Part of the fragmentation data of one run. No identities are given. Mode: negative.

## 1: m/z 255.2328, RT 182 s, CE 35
(255.2331, 100)

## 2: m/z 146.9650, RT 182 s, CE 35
(61.9872, 100) (119.0241, 3) (105.0447, 2) (146.9655, 2)

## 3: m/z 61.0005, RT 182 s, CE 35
(60.9919, 100)

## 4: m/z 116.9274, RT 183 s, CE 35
(116.9274, 100) (99.9246, 19) (73.0283, 2) (90.0086, 2) (71.0490, 1) (50.0582, 1) (53.9199, 1) (60.9917, 1) (54.9901, 1) (96.9692, 1) (90.0548, 1)

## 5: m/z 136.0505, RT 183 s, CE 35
(136.0506, 100) (65.9974, 60) (63.9612, 40) (109.0397, 35) (93.0335, 34) (65.0134, 34) (118.0398, 33) (77.0132, 32) (126.8726, 31) (133.8937, 27)

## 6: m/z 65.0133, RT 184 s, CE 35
(65.0133, 100) (64.0055, 2) (64.9691, 2)

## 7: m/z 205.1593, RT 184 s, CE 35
(205.1594, 100) (56.9946, 7) (166.0536, 4) (59.9841, 2) (72.9686, 1) (189.1281, 1)

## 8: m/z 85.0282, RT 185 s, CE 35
(85.0283, 100) (66.8838, 8) (56.0487, 7)

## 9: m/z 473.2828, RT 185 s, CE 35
(473.2830, 100) (205.1593, 8) (457.2520, 3) (283.0035, 1) (323.3244, 1) (276.0396, 1) (443.2388, 1) (364.2895, 1) (239.7749, 1) (102.8892, 1) (117.1554, 1)

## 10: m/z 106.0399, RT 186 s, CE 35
(106.0399, 100) (65.0133, 15) (64.0181, 10) (79.0290, 1) (59.9954, 1)

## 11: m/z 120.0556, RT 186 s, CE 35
(120.0557, 100) (61.9872, 5) (79.0291, 4) (65.0133, 3) (74.0758, 2) (74.0568, 2) (65.9973, 2) (70.9470, 2)

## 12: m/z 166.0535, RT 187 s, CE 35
(166.0536, 100) (79.9562, 47) (80.9640, 4)

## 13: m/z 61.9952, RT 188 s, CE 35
(61.9872, 100) (61.9953, 36) (60.9920, 1)

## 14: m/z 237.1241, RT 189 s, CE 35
(237.1243, 100) (193.1340, 5) (215.7458, 5) (215.7585, 1) (150.1278, 1) (220.0998, 1) (201.9374, 1) (155.2049, 1) (121.0543, 1)

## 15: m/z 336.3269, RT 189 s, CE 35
(336.3277, 100) (124.9903, 6) (58.0287, 4) (274.8813, 3) (73.9212, 2) (222.2736, 2) (214.9316, 2) (79.0741, 2) (65.0548, 2) (96.0797, 2) (65.0877, 1)

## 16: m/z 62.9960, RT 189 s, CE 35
(62.9962, 100)

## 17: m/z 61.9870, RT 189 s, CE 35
(61.9872, 100) (61.9952, 34) (60.9919, 1)

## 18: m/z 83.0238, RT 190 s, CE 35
(83.0239, 100) (81.0334, 1) (66.9580, 1) (56.0005, 1)

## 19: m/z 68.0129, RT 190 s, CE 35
(68.0130, 100) (50.0025, 36) (65.9973, 3) (52.0657, 2)

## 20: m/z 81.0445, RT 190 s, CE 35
(81.0447, 100) (65.0134, 18) (64.0182, 6)

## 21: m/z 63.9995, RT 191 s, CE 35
(63.9995, 100) (51.8638, 3) (58.9510, 2)

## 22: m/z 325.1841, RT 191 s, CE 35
(325.1847, 100) (183.0114, 17) (184.0194, 3) (197.0279, 2) (168.0984, 1) (197.1402, 1) (107.9680, 1) (236.2039, 1) (128.9568, 1)

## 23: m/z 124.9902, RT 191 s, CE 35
(96.9589, 100) (124.9904, 44)

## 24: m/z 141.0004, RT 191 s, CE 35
(74.9926, 100) (63.9612, 64) (141.0006, 45) (53.0725, 14) (128.1013, 11) (73.9427, 11) (131.0544, 10) (79.0934, 10) (80.9393, 10) (63.0147, 9) (83.0009, 9) (91.0255, 9) (51.9298, 8)

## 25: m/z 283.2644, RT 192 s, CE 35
(283.2644, 100)

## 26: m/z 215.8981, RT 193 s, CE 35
(144.0083, 100) (66.9648, 21) (150.1187, 12) (68.9692, 11) (172.0692, 8) (121.9210, 7) (121.0912, 7) (130.1226, 7) (173.0200, 7) (148.1034, 7) (136.0511, 7) (61.0046, 7) (66.0552, 7)

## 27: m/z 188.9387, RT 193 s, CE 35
(188.9388, 100) (56.9946, 91) (59.9841, 15) (105.0146, 5) (147.0667, 5) (162.9591, 4) (85.0083, 4) (83.0490, 4) (83.0127, 3) (65.0133, 3) (82.0397, 3) (169.0111, 3) (112.0157, 2) (128.9984, 2)

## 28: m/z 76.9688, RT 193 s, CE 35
(76.9688, 100) (59.9841, 5) (59.9661, 3)

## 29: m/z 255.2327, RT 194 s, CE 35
(255.2330, 100) (220.0045, 1)

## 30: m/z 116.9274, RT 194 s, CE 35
(116.9275, 100) (99.9247, 18) (73.0282, 3) (90.0085, 3) (74.1085, 1) (71.0489, 1) (50.0283, 1) (70.9362, 1) (79.0687, 1) (59.0126, 1) (74.0858, 1)

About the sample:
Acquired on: Q Exactive
Material: marine particulate matter on filter
Setting: Puget Sound seawater, 8 m depth, summer
Latitude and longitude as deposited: 48.15 N, 123.01 W
Dose: 90 nM
Treatment: 13C7,15N-labelled homarine
Time: 6 hours
Method: HILIC negative mode DDA
Dataset: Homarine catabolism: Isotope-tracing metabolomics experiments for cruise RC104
